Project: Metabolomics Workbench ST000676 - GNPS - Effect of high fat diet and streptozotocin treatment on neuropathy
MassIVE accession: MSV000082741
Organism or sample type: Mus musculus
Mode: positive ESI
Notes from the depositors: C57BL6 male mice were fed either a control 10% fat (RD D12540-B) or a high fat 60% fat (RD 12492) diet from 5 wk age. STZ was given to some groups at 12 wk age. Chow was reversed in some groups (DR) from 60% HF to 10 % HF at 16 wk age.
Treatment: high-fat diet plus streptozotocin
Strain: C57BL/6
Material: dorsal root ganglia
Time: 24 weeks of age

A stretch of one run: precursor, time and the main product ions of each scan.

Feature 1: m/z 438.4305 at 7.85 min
mz,rel. int.
282.3213,3
336.3675,1
337.3143,1
338.3773,29
352.4056,1
354.3717,1
368.3740,1
368.3927,4
378.4077,2
394.3937,2
396.4170,10
396.4529,1
438.4293,100

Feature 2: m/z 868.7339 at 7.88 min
mz,rel. int.
59.0641,3
264.2691,4
600.6043,1
612.6070,4
614.6259,1
630.6175,15
648.6262,3
792.6710,36
810.6823,10
865.9637,1
868.7327,100

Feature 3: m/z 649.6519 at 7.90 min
mz,rel. int.
252.2680,3
253.2721,2
264.2693,22
265.2719,18
282.2792,3
283.2870,2
601.6141,2
613.6099,12
631.6207,100

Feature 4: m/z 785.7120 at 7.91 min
mz,rel. int.
252.2670,2
264.2685,16
265.2719,12
282.2786,2
283.2814,1
575.5955,2
586.5930,3
587.5942,14
589.6138,3
604.6023,8
605.6047,45
623.6158,6
766.6547,1
767.6568,100

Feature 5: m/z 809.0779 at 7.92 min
mz,rel. int.
262.2542,51
264.2682,18
390.2797,18
419.3466,28
628.6019,100
629.6064,36
630.6181,40
646.6104,43
647.6199,21
668.5820,15
668.6023,18
750.5835,23
790.6450,29
792.6742,23

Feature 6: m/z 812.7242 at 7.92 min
mz,rel. int.
264.2687,11
265.2724,11
266.2758,3
612.6119,2
613.6113,3
614.6144,12
629.6032,2
630.6155,5
631.6199,11
632.6254,33
650.6345,6
753.5967,4
793.6765,2
794.6769,100

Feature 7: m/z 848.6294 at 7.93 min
mz,rel. int.
184.0723,13
661.6073,7
662.6127,13
663.6169,100
707.5950,12
789.6765,2
790.6783,91
831.6926,3
832.6409,3
832.6675,3

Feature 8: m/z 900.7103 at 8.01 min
mz,rel. int.
184.0743,7
650.6451,1
715.6541,24
812.6944,1
842.6632,100
900.6977,51

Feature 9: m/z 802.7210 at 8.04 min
mz,rel. int.
125.0004,3
184.0735,100
185.0766,22
604.6030,3
622.6134,33
640.6249,51
661.6019,5
784.6732,11
800.1255,4

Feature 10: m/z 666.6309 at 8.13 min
mz,rel. int.
252.2682,3
264.2679,16
282.2810,4
292.2961,4
339.2849,4
368.3210,3
411.3474,14
449.3663,4
477.3955,4
618.6213,6
630.6156,22
631.5582,19
648.6271,100
649.5703,6

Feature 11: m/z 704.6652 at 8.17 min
mz,rel. int.
59.0645,8
184.0731,9
313.2761,6
407.3147,23
449.3400,3
449.3669,4
563.5568,3
599.5114,10
628.5853,3
669.5380,2
686.5330,2
687.5522,3
687.5948,2
704.6616,100

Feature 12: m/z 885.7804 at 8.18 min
mz,rel. int.
184.0728,29
354.4080,13
618.6248,20
630.6151,23
648.6239,55
700.6207,29
798.6873,19
810.6727,100
810.7044,38
827.6442,29
827.6906,84
828.6848,12
828.7214,19
883.8879,16
